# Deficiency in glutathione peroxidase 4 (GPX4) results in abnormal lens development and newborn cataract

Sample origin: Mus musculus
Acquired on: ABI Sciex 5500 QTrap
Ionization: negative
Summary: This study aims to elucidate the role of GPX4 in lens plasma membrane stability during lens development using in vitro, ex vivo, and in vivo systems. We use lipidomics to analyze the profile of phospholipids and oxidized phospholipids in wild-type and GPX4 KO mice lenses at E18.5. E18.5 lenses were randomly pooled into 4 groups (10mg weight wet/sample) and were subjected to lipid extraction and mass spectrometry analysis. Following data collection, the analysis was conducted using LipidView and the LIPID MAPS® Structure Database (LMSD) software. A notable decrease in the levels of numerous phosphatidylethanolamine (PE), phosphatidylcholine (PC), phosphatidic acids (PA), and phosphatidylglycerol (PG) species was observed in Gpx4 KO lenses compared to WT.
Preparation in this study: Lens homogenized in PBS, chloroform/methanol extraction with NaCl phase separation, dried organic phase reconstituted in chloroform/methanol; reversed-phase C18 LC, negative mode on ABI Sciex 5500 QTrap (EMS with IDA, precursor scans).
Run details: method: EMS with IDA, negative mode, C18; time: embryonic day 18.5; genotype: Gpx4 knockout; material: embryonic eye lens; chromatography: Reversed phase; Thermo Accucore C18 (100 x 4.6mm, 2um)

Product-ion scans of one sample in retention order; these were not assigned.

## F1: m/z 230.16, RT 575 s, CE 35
| M/Z | Int. |
| --- | --- |
| 127.27 | 428 |
| 128.22 | 571 |
| 161.07 | 1000 |
| 168.86 | 714 |
| 169.54 | 357 |
| 172.60 | 1000 |
| 186.28 | 357 |
| 189.55 | 428 |
| 202.35 | 856 |
| 230.28 | 571 |

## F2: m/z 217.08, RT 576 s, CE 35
| M/Z | Int. |
| --- | --- |
| 110.23 | 413 |
| 128.27 | 272 |
| 132.25 | 524 |
| 148.23 | 370 |
| 152.33 | 747 |
| 156.28 | 722 |
| 157.20 | 346 |
| 170.43 | 278 |
| 196.26 | 1000 |
| 217.42 | 512 |

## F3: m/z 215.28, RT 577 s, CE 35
| M/Z | Int. |
| --- | --- |
| 126.44 | 204 |
| 128.47 | 222 |
| 136.40 | 259 |
| 153.12 | 74 |
| 154.19 | 667 |
| 155.46 | 222 |
| 156.29 | 1000 |
| 156.86 | 93 |
| 186.16 | 93 |
| 215.53 | 944 |

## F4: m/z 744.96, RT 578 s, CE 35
| M/Z | Int. |
| --- | --- |
| 354.47 | 569 |
| 367.68 | 431 |
| 426.47 | 448 |
| 446.14 | 604 |
| 514.50 | 586 |
| 548.78 | 931 |
| 549.79 | 1000 |
| 550.70 | 689 |
| 580.65 | 431 |
| 664.57 | 431 |

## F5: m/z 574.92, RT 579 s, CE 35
| M/Z | Int. |
| --- | --- |
| 342.49 | 172 |
| 354.21 | 190 |
| 410.52 | 241 |
| 414.46 | 224 |
| 428.27 | 276 |
| 430.56 | 307 |
| 514.51 | 297 |
| 534.46 | 279 |
| 554.54 | 214 |
| 574.63 | 1000 |

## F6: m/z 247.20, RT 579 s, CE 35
| M/Z | Int. |
| --- | --- |
| 154.28 | 81 |
| 158.51 | 117 |
| 176.51 | 210 |
| 178.31 | 278 |
| 198.40 | 181 |
| 200.45 | 1000 |
| 202.56 | 153 |
| 206.29 | 347 |
| 218.31 | 89 |
| 226.34 | 782 |

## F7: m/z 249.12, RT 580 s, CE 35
| M/Z | Int. |
| --- | --- |
| 116.45 | 235 |
| 160.14 | 147 |
| 164.50 | 588 |
| 180.36 | 353 |
| 188.25 | 176 |
| 205.02 | 59 |
| 228.37 | 1000 |
| 229.05 | 88 |

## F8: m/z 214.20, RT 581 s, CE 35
| M/Z | Int. |
| --- | --- |
| 155.48 | 1000 |
| 156.32 | 487 |

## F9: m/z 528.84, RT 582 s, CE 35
| M/Z | Int. |
| --- | --- |
| 324.34 | 427 |
| 342.30 | 602 |
| 344.29 | 942 |
| 384.38 | 534 |
| 386.54 | 437 |
| 404.39 | 456 |
| 428.53 | 583 |
| 468.47 | 1000 |
| 488.50 | 534 |
| 508.50 | 476 |

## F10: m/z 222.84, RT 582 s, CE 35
| M/Z | Int. |
| --- | --- |
| 116.32 | 268 |
| 140.39 | 171 |
| 154.48 | 149 |
| 155.39 | 307 |
| 158.39 | 491 |
| 158.99 | 140 |
| 174.41 | 175 |
| 178.33 | 333 |
| 182.38 | 925 |
| 202.42 | 1000 |

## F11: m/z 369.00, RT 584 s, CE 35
| M/Z | Int. |
| --- | --- |
| 130.31 | 443 |
| 178.39 | 294 |
| 204.33 | 515 |
| 244.34 | 641 |
| 264.31 | 827 |
| 268.32 | 353 |
| 288.34 | 282 |
| 308.36 | 785 |
| 328.27 | 1000 |
| 348.40 | 946 |

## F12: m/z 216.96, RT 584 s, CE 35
| M/Z | Int. |
| --- | --- |
| 110.44 | 197 |
| 132.19 | 527 |
| 148.43 | 283 |
| 152.37 | 678 |
| 156.41 | 605 |
| 157.47 | 197 |
| 166.32 | 211 |
| 168.40 | 151 |
| 176.69 | 237 |
| 196.41 | 1000 |

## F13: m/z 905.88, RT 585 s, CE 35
| M/Z | Int. |
| --- | --- |
| 350.76 | 625 |
| 397.44 | 1000 |
| 443.43 | 375 |
| 461.01 | 625 |
| 466.50 | 667 |
| 499.08 | 875 |
| 522.46 | 583 |
| 661.69 | 708 |
| 759.65 | 417 |
| 860.18 | 417 |

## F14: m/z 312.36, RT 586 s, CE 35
| M/Z | Int. |
| --- | --- |
| 138.37 | 262 |
| 148.56 | 89 |
| 224.65 | 80 |
| 230.20 | 84 |
| 246.26 | 160 |
| 248.42 | 97 |
| 264.36 | 101 |
| 272.31 | 148 |
| 292.32 | 325 |
| 312.46 | 1000 |

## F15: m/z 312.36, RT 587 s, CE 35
| M/Z | Int. |
| --- | --- |
| 138.15 | 1000 |
| 188.18 | 293 |
| 226.45 | 756 |
| 272.36 | 1000 |
| 276.22 | 414 |
| 292.37 | 488 |

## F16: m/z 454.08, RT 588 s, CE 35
| M/Z | Int. |
| --- | --- |
| 303.34 | 192 |
| 305.27 | 273 |
| 330.42 | 242 |
| 345.41 | 182 |
| 353.48 | 475 |
| 373.34 | 616 |
| 393.36 | 707 |
| 407.75 | 1000 |
| 413.46 | 414 |
| 433.43 | 646 |

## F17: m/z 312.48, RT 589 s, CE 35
| M/Z | Int. |
| --- | --- |
| 132.24 | 140 |
| 164.46 | 140 |
| 216.49 | 344 |
| 232.39 | 159 |
| 242.04 | 153 |
| 263.56 | 363 |
| 264.06 | 223 |
| 272.47 | 414 |
| 292.44 | 350 |
| 312.60 | 1000 |

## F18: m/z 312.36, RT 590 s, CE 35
| M/Z | Int. |
| --- | --- |
| 138.13 | 268 |
| 139.39 | 98 |
| 162.69 | 122 |
| 232.34 | 325 |
| 242.46 | 114 |
| 251.31 | 122 |
| 263.63 | 569 |
| 264.42 | 268 |
| 272.42 | 228 |
| 312.45 | 1000 |

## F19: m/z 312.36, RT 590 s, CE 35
| M/Z | Int. |
| --- | --- |
| 218.52 | 383 |
| 263.84 | 362 |
| 272.20 | 234 |
| 292.29 | 1000 |

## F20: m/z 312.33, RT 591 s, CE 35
| M/Z | Int. |
| --- | --- |
| 138.15 | 216 |
| 154.29 | 78 |
| 182.27 | 163 |
| 196.97 | 137 |
| 208.36 | 183 |
| 244.33 | 131 |
| 263.45 | 1000 |
| 271.33 | 281 |
| 271.95 | 176 |
| 312.49 | 830 |

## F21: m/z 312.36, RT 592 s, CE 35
| M/Z | Int. |
| --- | --- |
| 138.39 | 164 |
| 178.45 | 1000 |
| 228.29 | 483 |
| 252.42 | 172 |
| 263.64 | 551 |
| 264.33 | 164 |
| 272.47 | 224 |
| 275.03 | 276 |
| 292.37 | 198 |
| 312.39 | 646 |

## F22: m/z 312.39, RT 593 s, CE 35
| M/Z | Int. |
| --- | --- |
| 128.04 | 157 |
| 138.39 | 191 |
| 160.30 | 139 |
| 188.34 | 226 |
| 212.46 | 191 |
| 252.36 | 157 |
| 263.80 | 313 |
| 276.12 | 209 |
| 292.47 | 278 |
| 312.45 | 1000 |

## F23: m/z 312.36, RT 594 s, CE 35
| M/Z | Int. |
| --- | --- |
| 138.25 | 312 |
| 160.42 | 222 |
| 196.32 | 208 |
| 204.49 | 208 |
| 246.00 | 292 |
| 263.51 | 507 |
| 272.29 | 521 |
| 276.06 | 215 |
| 292.40 | 299 |
| 312.45 | 1000 |

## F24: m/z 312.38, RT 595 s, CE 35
| M/Z | Int. |
| --- | --- |
| 138.41 | 119 |
| 208.22 | 68 |
| 216.42 | 102 |
| 244.01 | 76 |
| 251.52 | 55 |
| 263.70 | 106 |
| 272.44 | 165 |
| 276.42 | 64 |
| 292.40 | 140 |
| 312.52 | 1000 |

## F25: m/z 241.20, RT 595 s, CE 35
| M/Z | Int. |
| --- | --- |
| 116.42 | 801 |
| 130.44 | 198 |
| 132.34 | 1000 |
| 150.28 | 374 |
| 154.36 | 244 |
| 156.32 | 374 |
| 176.11 | 229 |
| 192.08 | 191 |
| 196.30 | 679 |
| 220.28 | 542 |

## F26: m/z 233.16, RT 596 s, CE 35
| M/Z | Int. |
| --- | --- |
| 130.40 | 121 |
| 164.15 | 190 |
| 168.40 | 181 |
| 172.32 | 190 |
| 186.43 | 828 |
| 188.38 | 345 |
| 192.43 | 293 |
| 204.29 | 345 |
| 214.16 | 1000 |
| 214.65 | 448 |

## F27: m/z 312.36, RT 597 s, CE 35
| M/Z | Int. |
| --- | --- |
| 138.31 | 217 |
| 180.59 | 73 |
| 206.28 | 73 |
| 208.28 | 76 |
| 267.50 | 116 |
| 271.43 | 95 |
| 272.34 | 116 |
| 276.21 | 174 |
| 292.17 | 144 |
| 312.36 | 1000 |

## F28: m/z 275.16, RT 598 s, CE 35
| M/Z | Int. |
| --- | --- |
| 162.72 | 204 |
| 170.28 | 757 |
| 178.56 | 204 |
| 190.20 | 379 |
| 194.41 | 272 |
| 210.33 | 282 |
| 214.41 | 524 |
| 232.24 | 524 |
| 234.26 | 845 |
| 254.49 | 1000 |

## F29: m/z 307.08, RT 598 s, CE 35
| M/Z | Int. |
| --- | --- |
| 182.35 | 293 |
| 202.32 | 390 |
| 214.13 | 219 |
| 226.31 | 191 |
| 238.33 | 281 |
| 242.38 | 313 |
| 246.23 | 512 |
| 266.39 | 1000 |
| 286.41 | 622 |
| 307.38 | 260 |

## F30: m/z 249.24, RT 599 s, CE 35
| M/Z | Int. |
| --- | --- |
| 116.29 | 200 |
| 160.56 | 80 |
| 164.28 | 120 |
| 176.49 | 200 |
| 180.39 | 160 |
| 188.21 | 127 |
| 204.49 | 273 |
| 206.35 | 80 |
| 220.62 | 87 |
| 228.47 | 1000 |

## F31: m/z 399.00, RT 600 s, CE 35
| M/Z | Int. |
| --- | --- |
| 254.18 | 315 |
| 274.29 | 264 |
| 314.50 | 278 |
| 318.36 | 884 |
| 332.50 | 245 |
| 338.39 | 926 |
| 352.39 | 222 |
| 354.53 | 245 |
| 358.44 | 819 |
| 378.45 | 1000 |

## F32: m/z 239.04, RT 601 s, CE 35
| M/Z | Int. |
| --- | --- |
| 154.24 | 570 |
| 170.58 | 500 |
| 178.39 | 260 |
| 190.43 | 324 |
| 194.51 | 1000 |
| 196.45 | 507 |
| 198.38 | 774 |
| 210.25 | 190 |
| 218.41 | 190 |
| 222.18 | 239 |

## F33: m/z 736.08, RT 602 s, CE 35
| M/Z | Int. |
| --- | --- |
| 438.48 | 406 |
| 445.32 | 609 |
| 491.53 | 570 |
| 511.53 | 648 |
| 571.46 | 430 |
| 615.72 | 516 |
| 675.70 | 398 |
| 695.64 | 430 |
| 715.64 | 750 |
| 735.80 | 1000 |

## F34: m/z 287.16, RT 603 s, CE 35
| M/Z | Int. |
| --- | --- |
| 112.20 | 171 |
| 116.27 | 106 |
| 132.36 | 1000 |
| 182.30 | 403 |
| 222.34 | 114 |
| 226.31 | 118 |
| 232.29 | 768 |
| 240.62 | 247 |
| 246.44 | 277 |
| 266.24 | 259 |

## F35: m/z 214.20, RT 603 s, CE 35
| M/Z | Int. |
| --- | --- |
| 155.29 | 1000 |
| 156.39 | 570 |
| 214.51 | 114 |

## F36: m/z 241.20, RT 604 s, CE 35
| M/Z | Int. |
| --- | --- |
| 116.23 | 429 |
| 132.35 | 869 |
| 136.32 | 244 |
| 154.26 | 511 |
| 156.38 | 201 |
| 160.22 | 179 |
| 180.38 | 168 |
| 196.49 | 592 |
| 220.31 | 1000 |
| 241.26 | 163 |

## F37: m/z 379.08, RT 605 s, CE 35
| M/Z | Int. |
| --- | --- |
| 212.04 | 126 |
| 214.32 | 117 |
| 226.40 | 123 |
| 254.42 | 155 |
| 298.29 | 450 |
| 310.47 | 178 |
| 314.49 | 162 |
| 318.43 | 1000 |
| 338.47 | 748 |
| 358.43 | 793 |

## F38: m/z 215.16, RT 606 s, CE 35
| M/Z | Int. |
| --- | --- |
| 128.42 | 224 |
| 154.27 | 391 |
| 154.77 | 104 |
| 156.41 | 1000 |
| 157.48 | 104 |
| 194.34 | 297 |
| 215.44 | 458 |

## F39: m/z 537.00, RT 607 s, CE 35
| M/Z | Int. |
| --- | --- |
| 322.33 | 295 |
| 332.45 | 281 |
| 352.45 | 1000 |
| 372.37 | 589 |
| 392.30 | 504 |
| 412.44 | 487 |
| 456.46 | 536 |
| 476.53 | 696 |
| 496.45 | 362 |
| 516.51 | 710 |

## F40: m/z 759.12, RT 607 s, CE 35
| M/Z | Int. |
| --- | --- |
| 300.36 | 571 |
| 328.32 | 500 |
| 340.56 | 500 |
| 448.33 | 500 |
| 470.57 | 571 |
| 488.54 | 571 |
| 510.40 | 905 |
| 552.60 | 1000 |
| 588.73 | 571 |
| 674.75 | 976 |

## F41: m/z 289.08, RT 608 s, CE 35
| M/Z | Int. |
| --- | --- |
| 154.43 | 496 |
| 182.20 | 227 |
| 198.42 | 218 |
| 204.42 | 319 |
| 208.29 | 319 |
| 228.30 | 655 |
| 232.22 | 294 |
| 234.04 | 218 |
| 248.43 | 756 |
| 268.44 | 1000 |

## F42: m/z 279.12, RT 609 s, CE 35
| M/Z | Int. |
| --- | --- |
| 162.35 | 282 |
| 174.47 | 294 |
| 194.47 | 326 |
| 214.16 | 413 |
| 218.57 | 706 |
| 230.36 | 337 |
| 232.18 | 978 |
| 234.44 | 467 |
| 238.29 | 663 |
| 258.48 | 1000 |

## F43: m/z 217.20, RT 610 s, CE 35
| M/Z | Int. |
| --- | --- |
| 132.32 | 321 |
| 140.42 | 258 |
| 148.54 | 247 |
| 152.33 | 484 |
| 156.28 | 705 |
| 170.35 | 300 |
| 176.28 | 416 |
| 188.45 | 563 |
| 196.45 | 1000 |
| 217.43 | 226 |

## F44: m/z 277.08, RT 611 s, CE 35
| M/Z | Int. |
| --- | --- |
| 152.50 | 73 |
| 172.31 | 102 |
| 192.29 | 1000 |
| 208.22 | 152 |
| 212.51 | 126 |
| 216.40 | 144 |
| 232.46 | 89 |
| 236.40 | 238 |
| 248.09 | 94 |
| 256.29 | 181 |

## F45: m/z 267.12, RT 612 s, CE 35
| M/Z | Int. |
| --- | --- |
| 116.35 | 238 |
| 162.39 | 503 |
| 178.27 | 385 |
| 182.46 | 406 |
| 184.47 | 238 |
| 198.68 | 469 |
| 206.30 | 503 |
| 222.45 | 378 |
| 226.40 | 1000 |
| 246.39 | 986 |

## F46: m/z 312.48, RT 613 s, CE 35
| M/Z | Int. |
| --- | --- |
| 138.20 | 305 |
| 208.02 | 359 |
| 232.43 | 305 |
| 252.57 | 328 |
| 263.64 | 511 |
| 268.08 | 214 |
| 272.32 | 1000 |
| 284.04 | 160 |
| 292.41 | 908 |
| 294.23 | 168 |

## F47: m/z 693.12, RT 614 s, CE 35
| M/Z | Int. |
| --- | --- |
| 311.73 | 490 |
| 312.69 | 1000 |
| 468.44 | 406 |
| 508.57 | 434 |
| 528.49 | 434 |
| 548.50 | 371 |
| 568.53 | 399 |
| 612.65 | 413 |
| 632.60 | 434 |
| 652.65 | 482 |

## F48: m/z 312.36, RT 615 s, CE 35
| M/Z | Int. |
| --- | --- |
| 138.47 | 632 |
| 187.95 | 79 |
| 223.58 | 658 |
| 228.20 | 132 |
| 251.16 | 500 |
| 252.74 | 421 |
| 263.48 | 1000 |
| 276.24 | 316 |
| 293.35 | 263 |
| 293.91 | 158 |

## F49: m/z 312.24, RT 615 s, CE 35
| M/Z | Int. |
| --- | --- |
| 138.22 | 1000 |
| 263.52 | 412 |

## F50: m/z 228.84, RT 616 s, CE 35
| M/Z | Int. |
| --- | --- |
| 138.40 | 103 |
| 142.28 | 205 |
| 144.43 | 97 |
| 160.52 | 168 |
| 178.44 | 130 |
| 182.53 | 227 |
| 184.82 | 146 |
| 188.50 | 173 |
| 208.25 | 1000 |
| 208.80 | 113 |

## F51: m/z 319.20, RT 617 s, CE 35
| M/Z | Int. |
| --- | --- |
| 194.31 | 431 |
| 214.37 | 474 |
| 232.42 | 290 |
| 234.37 | 237 |
| 238.42 | 218 |
| 250.44 | 267 |
| 274.61 | 225 |
| 278.41 | 424 |
| 280.34 | 241 |
| 298.22 | 1000 |

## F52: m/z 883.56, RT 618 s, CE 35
| M/Z | Int. |
| --- | --- |
| 222.72 | 18 |
| 280.64 | 37 |
| 302.68 | 431 |
| 314.34 | 52 |
| 416.68 | 780 |
| 438.66 | 60 |
| 578.85 | 251 |
| 596.85 | 61 |
| 600.74 | 55 |
| 883.30 | 1000 |

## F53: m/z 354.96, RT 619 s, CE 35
| M/Z | Int. |
| --- | --- |
| 204.35 | 205 |
| 210.34 | 583 |
| 230.27 | 475 |
| 250.49 | 263 |
| 254.41 | 189 |
| 274.30 | 189 |
| 294.40 | 286 |
| 306.31 | 344 |
| 314.40 | 718 |
| 334.46 | 1000 |

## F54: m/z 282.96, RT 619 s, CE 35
| M/Z | Int. |
| --- | --- |
| 132.24 | 297 |
| 178.59 | 317 |
| 194.19 | 475 |
| 198.14 | 376 |
| 208.59 | 416 |
| 222.38 | 693 |
| 242.45 | 1000 |
| 254.60 | 347 |
| 262.41 | 832 |
| 283.14 | 327 |

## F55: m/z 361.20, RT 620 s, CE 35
| M/Z | Int. |
| --- | --- |
| 196.39 | 114 |
| 208.34 | 109 |
| 252.41 | 162 |
| 256.31 | 140 |
| 280.21 | 178 |
| 300.42 | 1000 |
| 320.42 | 713 |
| 332.54 | 168 |
| 340.42 | 817 |
| 342.59 | 213 |

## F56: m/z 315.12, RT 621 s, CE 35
| M/Z | Int. |
| --- | --- |
| 170.28 | 366 |
| 222.59 | 298 |
| 230.45 | 298 |
| 234.38 | 754 |
| 248.41 | 306 |
| 250.46 | 478 |
| 254.47 | 515 |
| 268.62 | 470 |
| 274.18 | 537 |
| 294.34 | 1000 |

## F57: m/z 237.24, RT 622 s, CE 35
| M/Z | Int. |
| --- | --- |
| 104.20 | 146 |
| 132.25 | 243 |
| 152.36 | 472 |
| 170.43 | 160 |
| 172.45 | 215 |
| 176.24 | 382 |
| 192.23 | 264 |
| 192.94 | 97 |
| 196.36 | 424 |
| 216.48 | 1000 |

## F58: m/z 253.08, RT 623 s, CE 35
| M/Z | Int. |
| --- | --- |
| 144.31 | 151 |
| 168.36 | 362 |
| 188.45 | 324 |
| 190.15 | 96 |
| 192.43 | 205 |
| 206.33 | 173 |
| 208.67 | 311 |
| 212.47 | 334 |
| 224.43 | 115 |
| 232.39 | 1000 |

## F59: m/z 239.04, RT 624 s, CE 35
| M/Z | Int. |
| --- | --- |
| 134.26 | 229 |
| 154.37 | 1000 |
| 170.46 | 890 |
| 178.27 | 303 |
| 194.33 | 762 |
| 196.81 | 156 |
| 198.39 | 909 |
| 210.41 | 239 |
| 218.46 | 588 |
| 222.27 | 688 |

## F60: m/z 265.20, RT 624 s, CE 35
| M/Z | Int. |
| --- | --- |
| 109.39 | 306 |
| 110.43 | 337 |
| 122.20 | 143 |
| 180.37 | 439 |
| 184.32 | 184 |
| 200.40 | 224 |
| 204.26 | 184 |
| 216.40 | 546 |
| 224.20 | 286 |
| 244.43 | 1000 |

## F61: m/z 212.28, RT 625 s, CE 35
| M/Z | Int. |
| --- | --- |
| 100.14 | 352 |
| 138.16 | 611 |
| 143.05 | 370 |
| 155.26 | 500 |
| 168.40 | 1000 |
| 169.47 | 426 |
| 171.36 | 333 |
| 183.67 | 407 |
| 191.29 | 500 |
| 212.48 | 574 |

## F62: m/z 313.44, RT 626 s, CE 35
| M/Z | Int. |
| --- | --- |
| 132.36 | 142 |
| 169.23 | 87 |
| 186.42 | 110 |
| 208.96 | 188 |
| 225.29 | 202 |
| 252.20 | 101 |
| 267.75 | 101 |
| 272.34 | 165 |
| 292.02 | 106 |
| 313.46 | 1000 |

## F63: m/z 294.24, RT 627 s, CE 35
| M/Z | Int. |
| --- | --- |
| 193.50 | 619 |
| 205.43 | 429 |
| 220.80 | 476 |
| 221.60 | 643 |
| 249.54 | 1000 |
| 265.34 | 643 |
| 273.61 | 691 |
| 274.44 | 476 |
| 274.98 | 643 |
| 276.40 | 571 |

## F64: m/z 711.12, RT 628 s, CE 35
| M/Z | Int. |
| --- | --- |
| 446.42 | 750 |
| 486.49 | 620 |
| 502.54 | 650 |
| 506.63 | 590 |
| 526.46 | 580 |
| 590.57 | 1000 |
| 630.62 | 720 |
| 650.61 | 620 |
| 670.67 | 640 |
| 690.67 | 840 |

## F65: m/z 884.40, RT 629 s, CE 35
| M/Z | Int. |
| --- | --- |
| 281.61 | 40 |
| 302.63 | 121 |
| 303.62 | 206 |
| 416.61 | 333 |
| 417.59 | 268 |
| 578.78 | 84 |
| 579.89 | 92 |
| 596.76 | 37 |
| 600.79 | 34 |
| 884.25 | 1000 |

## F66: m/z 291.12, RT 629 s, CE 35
| M/Z | Int. |
| --- | --- |
| 166.36 | 361 |
| 186.43 | 1000 |
| 206.39 | 424 |
| 210.27 | 230 |
| 222.24 | 234 |
| 226.60 | 202 |
| 230.44 | 365 |
| 242.55 | 190 |
| 250.45 | 341 |
| 270.41 | 349 |

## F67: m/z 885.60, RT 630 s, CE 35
| M/Z | Int. |
| --- | --- |
| 297.63 | 48 |
| 300.59 | 326 |
| 302.63 | 204 |
| 303.30 | 145 |
| 304.44 | 122 |
| 416.77 | 115 |
| 417.82 | 137 |
| 418.60 | 405 |
| 580.83 | 280 |
| 885.26 | 1000 |

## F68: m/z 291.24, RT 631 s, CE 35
| M/Z | Int. |
| --- | --- |
| 166.41 | 324 |
| 186.34 | 1000 |
| 206.28 | 202 |
| 208.30 | 188 |
| 210.30 | 249 |
| 226.40 | 282 |
| 230.26 | 376 |
| 244.50 | 211 |
| 250.42 | 197 |
| 270.37 | 338 |

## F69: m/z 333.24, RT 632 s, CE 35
| M/Z | Int. |
| --- | --- |
| 208.30 | 317 |
| 226.64 | 143 |
| 228.47 | 564 |
| 244.31 | 301 |
| 248.35 | 228 |
| 264.49 | 139 |
| 272.33 | 220 |
| 292.42 | 305 |
| 312.52 | 1000 |
| 333.55 | 158 |

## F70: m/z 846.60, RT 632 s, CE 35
| M/Z | Int. |
| --- | --- |
| 343.77 | 517 |
| 388.80 | 310 |
| 422.24 | 483 |
| 424.29 | 621 |
| 468.27 | 552 |
| 582.67 | 414 |
| 596.98 | 483 |
| 642.78 | 552 |
| 680.30 | 483 |
| 846.60 | 1000 |

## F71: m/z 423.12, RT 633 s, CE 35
| M/Z | Int. |
| --- | --- |
| 298.40 | 1000 |
| 314.42 | 230 |
| 316.40 | 217 |
| 318.51 | 258 |
| 322.46 | 285 |
| 334.43 | 199 |
| 342.37 | 298 |
| 362.31 | 248 |
| 382.40 | 396 |
| 402.38 | 750 |

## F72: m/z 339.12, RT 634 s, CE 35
| M/Z | Int. |
| --- | --- |
| 162.43 | 570 |
| 204.46 | 111 |
| 206.32 | 195 |
| 214.37 | 193 |
| 235.71 | 124 |
| 254.27 | 201 |
| 274.24 | 135 |
| 278.38 | 172 |
| 298.36 | 683 |
| 318.36 | 1000 |

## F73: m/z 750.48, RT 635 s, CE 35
| M/Z | Int. |
| --- | --- |
| 226.68 | 162 |
| 356.27 | 324 |
| 368.40 | 203 |
| 446.30 | 378 |
| 546.41 | 406 |
| 549.82 | 1000 |
| 562.54 | 162 |
| 590.87 | 297 |
| 630.51 | 243 |
| 750.47 | 608 |

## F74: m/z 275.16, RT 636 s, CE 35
| M/Z | Int. |
| --- | --- |
| 140.72 | 181 |
| 170.26 | 242 |
| 190.44 | 181 |
| 194.48 | 376 |
| 214.31 | 396 |
| 230.46 | 275 |
| 232.23 | 698 |
| 234.40 | 362 |
| 246.54 | 188 |
| 254.42 | 1000 |

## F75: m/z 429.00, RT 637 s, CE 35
| M/Z | Int. |
| --- | --- |
| 244.55 | 318 |
| 302.28 | 418 |
| 304.38 | 423 |
| 324.32 | 255 |
| 328.30 | 427 |
| 340.52 | 402 |
| 348.42 | 485 |
| 368.41 | 757 |
| 388.51 | 728 |
| 408.38 | 1000 |

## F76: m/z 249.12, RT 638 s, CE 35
| M/Z | Int. |
| --- | --- |
| 115.94 | 114 |
| 144.83 | 133 |
| 158.25 | 89 |
| 160.20 | 76 |
| 179.94 | 95 |
| 188.29 | 203 |
| 204.40 | 89 |
| 208.24 | 310 |
| 220.27 | 203 |
| 228.37 | 1000 |

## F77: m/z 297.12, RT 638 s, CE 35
| M/Z | Int. |
| --- | --- |
| 148.48 | 224 |
| 192.42 | 377 |
| 194.46 | 213 |
| 208.88 | 208 |
| 216.46 | 421 |
| 232.23 | 673 |
| 248.46 | 366 |
| 256.39 | 678 |
| 276.28 | 1000 |
| 297.48 | 623 |

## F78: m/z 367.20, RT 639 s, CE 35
| M/Z | Int. |
| --- | --- |
| 222.56 | 318 |
| 242.30 | 329 |
| 262.35 | 210 |
| 286.18 | 217 |
| 298.14 | 161 |
| 302.33 | 248 |
| 306.43 | 923 |
| 318.34 | 210 |
| 326.38 | 853 |
| 346.45 | 1000 |

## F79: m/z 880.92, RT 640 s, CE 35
| M/Z | Int. |
| --- | --- |
| 320.88 | 368 |
| 326.52 | 737 |
| 350.28 | 368 |
| 412.42 | 404 |
| 426.78 | 421 |
| 448.38 | 526 |
| 634.85 | 368 |
| 840.77 | 649 |
| 860.78 | 702 |
| 880.81 | 1000 |

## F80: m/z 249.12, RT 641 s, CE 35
| M/Z | Int. |
| --- | --- |
| 116.09 | 186 |
| 144.45 | 523 |
| 160.29 | 349 |
| 164.22 | 302 |
| 176.36 | 198 |
| 180.14 | 535 |
| 188.42 | 337 |
| 204.54 | 233 |
| 208.14 | 256 |
| 228.25 | 1000 |

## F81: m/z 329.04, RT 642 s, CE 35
| M/Z | Int. |
| --- | --- |
| 180.35 | 117 |
| 204.35 | 241 |
| 224.35 | 121 |
| 232.43 | 121 |
| 248.40 | 159 |
| 268.30 | 410 |
| 282.62 | 597 |
| 288.31 | 200 |
| 308.39 | 1000 |
| 310.38 | 200 |

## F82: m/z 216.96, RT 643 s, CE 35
| M/Z | Int. |
| --- | --- |
| 148.20 | 175 |
| 152.28 | 351 |
| 156.29 | 662 |
| 156.94 | 175 |
| 168.27 | 267 |
| 170.35 | 411 |
| 172.35 | 203 |
| 176.26 | 785 |
| 188.37 | 187 |
| 196.37 | 1000 |

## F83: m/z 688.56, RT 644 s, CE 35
| M/Z | Int. |
| --- | --- |
| 226.61 | 1000 |
| 252.56 | 781 |
| 350.57 | 403 |
| 444.36 | 378 |
| 472.73 | 659 |
| 504.67 | 159 |
| 542.76 | 476 |
| 544.58 | 268 |
| 668.45 | 195 |
| 688.25 | 756 |

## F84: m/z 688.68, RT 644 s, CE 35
| M/Z | Int. |
| --- | --- |
| 226.56 | 900 |
| 252.52 | 1000 |
| 464.50 | 363 |
| 472.67 | 638 |
| 544.53 | 513 |
| 588.46 | 500 |
| 608.51 | 375 |
| 628.81 | 363 |
| 668.62 | 650 |
| 688.67 | 562 |

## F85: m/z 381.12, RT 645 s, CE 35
| M/Z | Int. |
| --- | --- |
| 171.47 | 142 |
| 210.34 | 142 |
| 236.52 | 161 |
| 276.32 | 127 |
| 300.33 | 413 |
| 316.46 | 264 |
| 320.44 | 455 |
| 334.79 | 157 |
| 340.42 | 663 |
| 360.42 | 1000 |

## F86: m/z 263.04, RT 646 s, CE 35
| M/Z | Int. |
| --- | --- |
| 154.38 | 182 |
| 156.29 | 171 |
| 158.22 | 106 |
| 176.49 | 118 |
| 178.44 | 194 |
| 194.38 | 223 |
| 202.38 | 103 |
| 214.45 | 141 |
| 222.36 | 500 |
| 242.42 | 1000 |

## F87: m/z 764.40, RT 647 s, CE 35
| M/Z | Int. |
| --- | --- |
| 252.56 | 239 |
| 302.66 | 494 |
| 340.68 | 117 |
| 362.86 | 1000 |
| 417.61 | 128 |
| 424.82 | 150 |
| 477.72 | 150 |
| 563.37 | 111 |
| 564.40 | 111 |
| 764.23 | 239 |

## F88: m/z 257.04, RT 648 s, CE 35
| M/Z | Int. |
| --- | --- |
| 142.14 | 63 |
| 152.38 | 181 |
| 154.24 | 1000 |
| 192.23 | 63 |
| 196.38 | 894 |
| 199.32 | 116 |
| 216.28 | 290 |
| 228.19 | 60 |
| 236.26 | 92 |
| 238.40 | 217 |

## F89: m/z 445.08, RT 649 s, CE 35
| M/Z | Int. |
| --- | --- |
| 300.41 | 1000 |
| 320.39 | 814 |
| 324.47 | 494 |
| 340.56 | 361 |
| 344.46 | 475 |
| 360.49 | 300 |
| 364.44 | 430 |
| 384.45 | 898 |
| 404.46 | 528 |
| 424.42 | 996 |

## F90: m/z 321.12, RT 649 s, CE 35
| M/Z | Int. |
| --- | --- |
| 216.40 | 417 |
| 232.45 | 383 |
| 236.37 | 357 |
| 240.57 | 128 |
| 252.32 | 256 |
| 260.44 | 513 |
| 272.19 | 134 |
| 280.33 | 631 |
| 300.45 | 1000 |
| 302.42 | 158 |

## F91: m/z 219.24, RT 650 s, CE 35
| M/Z | Int. |
| --- | --- |
| 110.38 | 30 |
| 154.27 | 114 |
| 155.31 | 50 |
| 156.32 | 106 |
| 170.35 | 22 |
| 171.53 | 63 |
| 172.40 | 1000 |
| 190.44 | 31 |
| 198.20 | 65 |
| 218.97 | 27 |

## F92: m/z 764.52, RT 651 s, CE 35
| M/Z | Int. |
| --- | --- |
| 252.61 | 332 |
| 300.58 | 186 |
| 302.66 | 1000 |
| 410.40 | 209 |
| 416.55 | 174 |
| 442.57 | 163 |
| 498.60 | 227 |
| 563.14 | 326 |
| 664.67 | 221 |
| 764.63 | 477 |

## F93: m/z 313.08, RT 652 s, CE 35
| M/Z | Int. |
| --- | --- |
| 188.46 | 317 |
| 206.38 | 342 |
| 208.38 | 372 |
| 228.35 | 453 |
| 232.42 | 727 |
| 244.32 | 230 |
| 252.45 | 342 |
| 266.41 | 273 |
| 272.32 | 1000 |
| 292.29 | 975 |

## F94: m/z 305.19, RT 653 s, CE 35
| M/Z | Int. |
| --- | --- |
| 154.21 | 500 |
| 180.31 | 243 |
| 198.35 | 307 |
| 200.39 | 321 |
| 218.27 | 243 |
| 220.39 | 421 |
| 224.31 | 307 |
| 244.34 | 471 |
| 264.43 | 1000 |
| 284.41 | 421 |

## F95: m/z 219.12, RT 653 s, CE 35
| M/Z | Int. |
| --- | --- |
| 142.33 | 26 |
| 154.21 | 69 |
| 155.22 | 17 |
| 156.59 | 67 |
| 170.55 | 32 |
| 171.38 | 58 |
| 172.41 | 1000 |
| 173.52 | 18 |
| 178.32 | 48 |
| 198.50 | 37 |

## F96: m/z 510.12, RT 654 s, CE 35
| M/Z | Int. |
| --- | --- |
| 301.40 | 629 |
| 305.40 | 722 |
| 316.48 | 629 |
| 336.29 | 825 |
| 345.47 | 681 |
| 381.28 | 608 |
| 409.31 | 670 |
| 449.35 | 1000 |
| 469.52 | 701 |
| 489.47 | 814 |

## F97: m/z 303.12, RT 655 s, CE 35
| M/Z | Int. |
| --- | --- |
| 154.27 | 654 |
| 172.46 | 76 |
| 196.31 | 1000 |
| 198.42 | 164 |
| 234.51 | 111 |
| 238.36 | 246 |
| 242.38 | 121 |
| 256.54 | 156 |
| 262.17 | 192 |
| 282.47 | 303 |

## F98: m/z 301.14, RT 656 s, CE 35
| M/Z | Int. |
| --- | --- |
| 176.28 | 353 |
| 188.58 | 279 |
| 196.30 | 343 |
| 198.31 | 265 |
| 198.80 | 284 |
| 216.35 | 333 |
| 232.46 | 338 |
| 240.25 | 627 |
| 260.33 | 799 |
| 280.39 | 1000 |

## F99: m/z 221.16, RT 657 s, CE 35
| M/Z | Int. |
| --- | --- |
| 132.25 | 337 |
| 136.28 | 454 |
| 154.34 | 1000 |
| 156.31 | 352 |
| 174.26 | 189 |
| 176.45 | 270 |
| 180.38 | 281 |
| 192.40 | 449 |
| 200.39 | 719 |
| 221.36 | 189 |

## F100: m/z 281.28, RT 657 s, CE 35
| M/Z | Int. |
| --- | --- |
| 156.35 | 305 |
| 164.76 | 372 |
| 192.32 | 267 |
| 194.46 | 191 |
| 220.66 | 648 |
| 234.42 | 248 |
| 236.56 | 543 |
| 240.39 | 1000 |
| 252.33 | 267 |
| 260.39 | 724 |

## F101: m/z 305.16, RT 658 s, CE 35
| M/Z | Int. |
| --- | --- |
| 154.47 | 300 |
| 180.32 | 250 |
| 196.51 | 443 |
| 198.28 | 271 |
| 216.53 | 535 |
| 220.56 | 1000 |
| 240.62 | 314 |
| 244.38 | 607 |
| 264.35 | 478 |
| 284.28 | 957 |

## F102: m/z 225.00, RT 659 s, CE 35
| M/Z | Int. |
| --- | --- |
| 130.68 | 68 |
| 147.96 | 147 |
| 155.40 | 75 |
| 156.60 | 68 |
| 164.27 | 117 |
| 176.43 | 113 |
| 184.28 | 109 |
| 184.84 | 68 |
| 204.34 | 1000 |
| 205.26 | 60 |

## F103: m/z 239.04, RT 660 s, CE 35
| M/Z | Int. |
| --- | --- |
| 130.32 | 326 |
| 150.44 | 430 |
| 154.31 | 1000 |
| 155.15 | 779 |
| 170.39 | 826 |
| 178.32 | 395 |
| 194.41 | 733 |
| 198.45 | 896 |
| 218.52 | 454 |
| 239.28 | 372 |

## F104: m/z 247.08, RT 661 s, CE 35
| M/Z | Int. |
| --- | --- |
| 140.33 | 104 |
| 178.33 | 261 |
| 182.48 | 241 |
| 186.50 | 110 |
| 198.36 | 263 |
| 200.47 | 1000 |
| 206.34 | 614 |
| 218.56 | 135 |
| 226.36 | 783 |
| 247.42 | 108 |

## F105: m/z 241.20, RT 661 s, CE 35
| M/Z | Int. |
| --- | --- |
| 116.38 | 373 |
| 132.34 | 304 |
| 152.41 | 133 |
| 154.42 | 298 |
| 156.34 | 184 |
| 168.84 | 171 |
| 180.49 | 279 |
| 196.43 | 1000 |
| 200.52 | 285 |
| 220.43 | 570 |

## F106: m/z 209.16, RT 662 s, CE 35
| M/Z | Int. |
| --- | --- |
| 124.31 | 146 |
| 144.36 | 1000 |
| 150.33 | 162 |
| 152.81 | 198 |
| 160.33 | 130 |
| 164.46 | 354 |
| 168.34 | 297 |
| 180.31 | 182 |
| 180.83 | 156 |
| 188.39 | 391 |

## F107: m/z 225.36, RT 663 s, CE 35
| M/Z | Int. |
| --- | --- |
| 120.06 | 89 |
| 136.36 | 140 |
| 152.35 | 127 |
| 164.24 | 89 |
| 176.43 | 114 |
| 180.34 | 203 |
| 185.18 | 84 |
| 204.41 | 1000 |
| 205.42 | 94 |
| 225.36 | 244 |

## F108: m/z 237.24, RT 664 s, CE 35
| M/Z | Int. |
| --- | --- |
| 104.16 | 126 |
| 132.21 | 103 |
| 148.19 | 137 |
| 152.26 | 565 |
| 156.32 | 194 |
| 168.47 | 137 |
| 170.25 | 120 |
| 180.24 | 120 |
| 196.53 | 183 |
| 216.36 | 1000 |

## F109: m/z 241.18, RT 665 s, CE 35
| M/Z | Int. |
| --- | --- |
| 116.34 | 648 |
| 132.24 | 813 |
| 136.39 | 473 |
| 152.47 | 198 |
| 154.43 | 461 |
| 178.56 | 198 |
| 180.23 | 440 |
| 192.25 | 330 |
| 196.62 | 1000 |
| 220.31 | 835 |

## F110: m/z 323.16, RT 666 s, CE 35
| M/Z | Int. |
| --- | --- |
| 178.21 | 190 |
| 192.37 | 239 |
| 196.43 | 118 |
| 198.47 | 585 |
| 216.56 | 173 |
| 218.30 | 432 |
| 238.61 | 217 |
| 254.13 | 212 |
| 282.42 | 249 |
| 302.43 | 1000 |

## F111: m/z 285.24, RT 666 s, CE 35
| M/Z | Int. |
| --- | --- |
| 152.32 | 246 |
| 158.38 | 394 |
| 178.38 | 549 |
| 180.44 | 820 |
| 200.34 | 189 |
| 204.52 | 287 |
| 216.57 | 475 |
| 224.71 | 205 |
| 244.41 | 1000 |
| 264.35 | 910 |

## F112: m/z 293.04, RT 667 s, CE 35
| M/Z | Int. |
| --- | --- |
| 188.19 | 352 |
| 192.59 | 1000 |
| 220.62 | 430 |
| 232.36 | 539 |
| 235.53 | 898 |
| 244.33 | 227 |
| 248.52 | 617 |
| 252.41 | 532 |
| 272.24 | 532 |
| 274.28 | 946 |

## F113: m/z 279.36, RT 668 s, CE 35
| M/Z | Int. |
| --- | --- |
| 166.35 | 405 |
| 194.51 | 449 |
| 210.45 | 562 |
| 218.28 | 1000 |
| 219.47 | 405 |
| 230.25 | 562 |
| 238.30 | 663 |
| 238.81 | 742 |
| 259.31 | 449 |
| 279.44 | 685 |

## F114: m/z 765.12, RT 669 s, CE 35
| M/Z | Int. |
| --- | --- |
| 414.34 | 365 |
| 444.38 | 447 |
| 452.48 | 412 |
| 456.36 | 459 |
| 474.47 | 670 |
| 500.43 | 553 |
| 520.50 | 1000 |
| 580.67 | 376 |
| 724.66 | 447 |
| 764.75 | 741 |

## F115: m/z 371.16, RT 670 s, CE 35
| M/Z | Int. |
| --- | --- |
| 226.52 | 169 |
| 242.28 | 188 |
| 244.40 | 163 |
| 266.33 | 348 |
| 290.38 | 217 |
| 302.36 | 230 |
| 310.48 | 1000 |
| 330.50 | 913 |
| 350.40 | 805 |
| 352.37 | 763 |

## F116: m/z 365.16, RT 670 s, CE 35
| M/Z | Int. |
| --- | --- |
| 200.14 | 209 |
| 240.14 | 168 |
| 264.26 | 164 |
| 280.44 | 209 |
| 284.39 | 191 |
| 298.73 | 150 |
| 304.44 | 741 |
| 316.52 | 200 |
| 324.49 | 800 |
| 344.42 | 1000 |

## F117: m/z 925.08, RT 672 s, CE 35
| M/Z | Int. |
| --- | --- |
| 314.28 | 960 |
| 342.46 | 700 |
| 348.47 | 580 |
| 491.52 | 660 |
| 550.54 | 520 |
| 680.63 | 610 |
| 700.62 | 740 |
| 740.61 | 850 |
| 904.82 | 810 |
| 924.90 | 1000 |

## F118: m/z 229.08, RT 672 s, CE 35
| M/Z | Int. |
| --- | --- |
| 138.31 | 130 |
| 144.15 | 226 |
| 160.21 | 151 |
| 166.37 | 144 |
| 180.56 | 732 |
| 182.42 | 226 |
| 188.30 | 322 |
| 189.04 | 205 |
| 200.48 | 322 |
| 208.38 | 1000 |
